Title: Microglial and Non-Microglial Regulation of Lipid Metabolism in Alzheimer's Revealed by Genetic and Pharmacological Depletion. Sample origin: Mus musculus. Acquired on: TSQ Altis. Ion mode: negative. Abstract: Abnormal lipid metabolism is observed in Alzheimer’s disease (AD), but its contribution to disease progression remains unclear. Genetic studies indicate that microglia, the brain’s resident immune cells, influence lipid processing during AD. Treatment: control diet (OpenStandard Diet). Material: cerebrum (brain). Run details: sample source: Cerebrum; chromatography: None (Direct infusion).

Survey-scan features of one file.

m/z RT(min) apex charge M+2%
708.0 0.59 8.0e4 - -
709.6 0.59 7.9e4 - -
628.5 0.59 7.3e4 - -
884.6 0.59 7.1e4 - -
694.7 0.59 7.1e4 - -
862.4 0.59 6.9e4 - -
816.3 0.59 6.8e4 1 -
681.1 0.59 6.6e4 - -
759.1 0.59 5.8e4 - -
618.4 0.59 5.6e4 - -
850.2 0.59 5.3e4 - -
829.4 0.59 4.7e4 - -
967.2 0.59 4.6e4 1 -
976.1 0.59 4.6e4 - -
931.3 0.59 4.4e4 - -
748.4 0.60 1.2e5 1 -
677.1 0.60 8.4e4 - -
637.8 0.60 8.3e4 - -
707.0 0.60 7.0e4 - -
714.6 0.60 6.7e4 - -
793.7 0.60 6.3e4 - -
723.4 0.60 6.2e4 - -
661.8 0.60 5.9e4 - -
957.2 0.60 5.4e4 - -
887.7 0.60 5.0e4 - -
905.0 0.60 5.0e4 - -
639.9 0.61 1.0e5 - -
824.5 0.61 7.5e4 1 -
887.1 0.61 7.0e4 - -
769.1 0.61 6.9e4 - -
851.6 0.61 5.5e4 - -
973.9 0.61 5.3e4 - -
692.1 0.61 5.1e4 - -
996.8 0.61 5.1e4 - -
994.8 0.61 4.9e4 - -
911.4 0.61 4.1e4 - -
859.5 0.61 4.0e4 - -
977.8 0.61 3.9e4 - -
685.4 0.63 9.5e4 - -
627.5 0.63 9.3e4 - -
638.2 0.63 6.4e4 - -
654.6 0.63 6.2e4 - -
634.0 0.63 6.2e4 - -
950.9 0.63 5.7e4 - -
696.5 0.63 5.4e4 - -
740.9 0.63 5.3e4 - -
830.7 0.63 5.1e4 - -
872.8 0.63 4.8e4 1 -
918.9 0.63 4.8e4 - -
939.3 0.63 4.7e4 - -
971.1 0.63 4.4e4 - -
935.3 0.63 4.3e4 - -
859.7 0.63 4.2e4 - -
913.6 0.63 4.2e4 - -
678.9 0.64 1.0e5 - -
776.7 0.64 9.6e4 - -
738.7 0.64 9.4e4 1 -
643.1 0.64 8.5e4 - -
750.1 0.64 8.4e4 - -
784.4 0.64 7.8e4 - -
636.4 0.64 6.7e4 - -
752.9 0.64 6.0e4 - -
955.3 0.64 5.9e4 - -
783.5 0.64 5.0e4 - -
647.4 0.64 4.8e4 - -
927.3 0.64 4.5e4 - -
855.6 0.64 4.2e4 - -
679.8 0.65 9.2e4 - -
842.5 0.65 8.2e4 - -
645.2 0.65 8.1e4 - -
765.5 0.65 7.9e4 - -
810.8 0.65 7.6e4 - -
632.8 0.65 7.1e4 - -
758.2 0.65 7.0e4 - -
611.9 0.65 6.5e4 - -
958.9 0.65 6.1e4 - -
682.4 0.65 5.9e4 - -
861.9 0.65 5.4e4 - -
968.6 0.65 5.1e4 - -
978.3 0.65 4.8e4 - -
684.4 0.67 9.4e4 - -
601.1 0.67 9.1e4 - -
734.0 0.67 8.1e4 - -
626.6 0.67 7.8e4 - -
664.2 0.67 6.3e4 - -
910.9 0.67 3.9e4 - -
614.7 0.68 8.8e4 - -
651.5 0.68 7.7e4 - -
666.0 0.68 7.2e4 - -
674.5 0.68 7.2e4 - -
832.4 0.68 6.7e4 - -
671.0 0.68 6.7e4 - -
757.6 0.68 6.6e4 - -
633.8 0.68 6.6e4 - -
866.4 0.68 5.9e4 - -
718.9 0.68 5.8e4 - -
823.9 0.68 4.9e4 - -
985.3 0.68 4.9e4 - -
878.0 0.68 4.8e4 - -
922.2 0.68 4.6e4 - -
743.2 0.68 3.9e4 - -
630.5 0.69 8.5e4 - -
843.9 0.69 8.5e4 - -
640.9 0.69 7.0e4 - -
940.5 0.69 5.7e4 - -
996.4 0.69 5.6e4 - -
703.6 0.69 5.1e4 - -
993.2 0.69 4.6e4 - -
937.8 0.69 4.6e4 - -
918.3 0.69 3.3e4 - -
721.3 0.71 8.1e4 - -
894.8 0.71 7.0e4 - -
735.8 0.71 6.4e4 - -
794.9 0.71 6.4e4 - -
920.1 0.71 6.1e4 - -
783.9 0.71 5.7e4 - -
861.1 0.71 5.4e4 - -
980.3 0.71 5.0e4 - -
946.1 0.71 4.2e4 - -
656.6 0.71 4.1e4 - -
997.8 0.71 3.6e4 - -
880.1 0.71 3.0e4 - -
619.9 0.72 8.3e4 - -
716.2 0.72 7.8e4 - -
749.6 0.72 7.6e4 - -
888.0 0.72 5.7e4 - -
871.0 0.72 5.7e4 - -
810.0 0.72 5.6e4 - -
970.7 0.72 5.5e4 - -
867.1 0.72 4.7e4 - -
798.3 0.72 4.4e4 - -
956.5 0.72 4.4e4 - -
632.2 0.72 4.3e4 - -
929.2 0.72 4.0e4 - -
875.9 0.72 3.8e4 - -
919.5 0.72 3.6e4 - -
662.8 0.73 7.7e4 - -
740.0 0.73 7.6e4 - -
764.1 0.73 6.5e4 - -
692.7 0.73 6.1e4 - -
782.4 0.73 4.9e4 - -
805.0 0.73 4.9e4 - -
868.4 0.73 4.6e4 - -
988.4 0.73 4.5e4 1 -
828.6 0.73 4.1e4 - -
977.8 0.73 3.8e4 - -
962.8 0.73 3.4e4 - -
729.5 0.75 8.7e4 - -
921.0 0.75 8.1e4 - -
768.7 0.75 7.5e4 - -
745.6 0.75 6.8e4 - -
695.1 0.75 6.7e4 - -
858.3 0.75 5.6e4 - -
657.5 0.75 5.5e4 - -
852.0 0.75 5.4e4 - -
642.3 0.75 5.3e4 - -
937.2 0.75 5.1e4 - -
648.4 0.76 8.7e4 - -
647.1 0.76 6.5e4 - -
859.1 0.76 6.5e4 - -
674.0 0.76 6.4e4 - -
861.6 0.76 6.2e4 - -
643.4 0.76 6.0e4 - -
702.7 0.76 6.0e4 - -
964.4 0.76 5.9e4 - -
607.6 0.76 5.7e4 - -
828.9 0.76 5.0e4 - -
919.9 0.76 4.9e4 - -
759.4 0.76 4.8e4 - -
935.3 0.76 4.3e4 - -
970.2 0.76 4.2e4 - -
918.7 0.76 4.1e4 - -
907.2 0.76 4.0e4 - -
958.1 0.76 3.8e4 - -
610.3 0.78 1.1e5 - -
738.5 0.78 7.5e4 - -
756.6 0.78 5.9e4 - -
785.9 0.78 5.7e4 - -
890.9 0.78 5.5e4 - -
683.3 0.78 5.0e4 - -
863.7 0.78 4.8e4 - -
881.0 0.78 4.3e4 - -
952.0 0.78 3.4e4 - -
708.2 0.79 9.0e4 - -
625.3 0.79 6.1e4 - -
921.4 0.79 5.5e4 - -
865.5 0.79 5.3e4 - -
997.3 0.79 5.1e4 - -
962.3 0.79 4.6e4 - -
956.1 0.79 4.1e4 - -
982.4 0.79 3.9e4 - -
960.4 0.79 3.8e4 - -
727.7 0.80 9.2e4 - -
640.4 0.80 7.8e4 - -
672.0 0.80 7.3e4 - -
627.9 0.80 6.8e4 - -
848.1 0.80 6.4e4 - -
856.0 0.80 6.2e4 - -
670.0 0.80 6.0e4 - -
761.4 0.80 5.5e4 - -
873.9 0.80 4.4e4 - -
707.5 0.80 3.3e4 - -
959.4 0.80 3.3e4 - -
788.5 0.82 1.3e5 - -
717.2 0.82 7.3e4 - -
773.0 0.82 6.4e4 - -
906.3 0.82 4.3e4 - -
893.1 0.82 3.2e4 - -
730.0 0.83 7.3e4 - -
621.4 0.83 7.2e4 - -
778.1 0.83 6.7e4 - -
734.6 0.83 6.3e4 - -
724.2 0.83 5.8e4 - -
735.5 0.83 4.9e4 - -
992.8 0.83 4.4e4 - -
973.5 0.83 3.9e4 - -
886.8 0.84 1.1e5 - -
824.9 0.84 7.4e4 - -
772.2 0.84 6.0e4 - -
799.5 0.84 5.5e4 - -
755.5 0.84 4.5e4 - -
820.9 0.86 7.9e4 - -
651.4 0.86 7.4e4 - -
637.5 0.86 6.8e4 - -
860.6 0.86 6.4e4 - -
681.4 0.86 6.2e4 - -
729.3 0.86 6.2e4 - -
718.4 0.86 5.3e4 - -
988.9 0.86 5.3e4 - -
801.5 0.86 5.2e4 - -
869.1 0.86 4.7e4 - -
940.8 0.86 4.6e4 - -
991.4 0.86 3.9e4 - -
609.3 0.87 7.6e4 - -
725.6 0.87 6.0e4 - -
850.3 0.87 5.6e4 - -
643.7 0.87 5.1e4 - -
847.7 0.87 4.8e4 - -
812.1 0.87 4.7e4 - -
899.1 0.87 4.0e4 - -
658.4 0.88 6.7e4 - -
903.0 0.88 5.7e4 - -
977.2 0.88 4.8e4 - -
976.0 0.88 4.6e4 - -
781.2 0.88 4.0e4 - -
905.2 0.88 3.9e4 - -
924.5 0.88 3.8e4 - -
733.0 0.90 7.6e4 - -
618.6 0.90 7.1e4 - -
699.5 0.90 7.0e4 - -
605.3 0.90 6.2e4 - -
653.0 0.90 6.2e4 - -
620.3 0.90 5.6e4 - -
895.8 0.90 5.1e4 - -
900.1 0.90 4.2e4 - -
852.3 0.90 4.0e4 - -
705.3 0.91 7.1e4 - -
940.6 0.91 5.3e4 - -
969.9 0.91 4.5e4 - -
774.8 0.92 6.5e4 - -
732.3 0.92 4.8e4 - -
925.6 0.94 6.3e4 - -
955.3 0.94 5.0e4 - -
765.1 0.94 4.2e4 - -
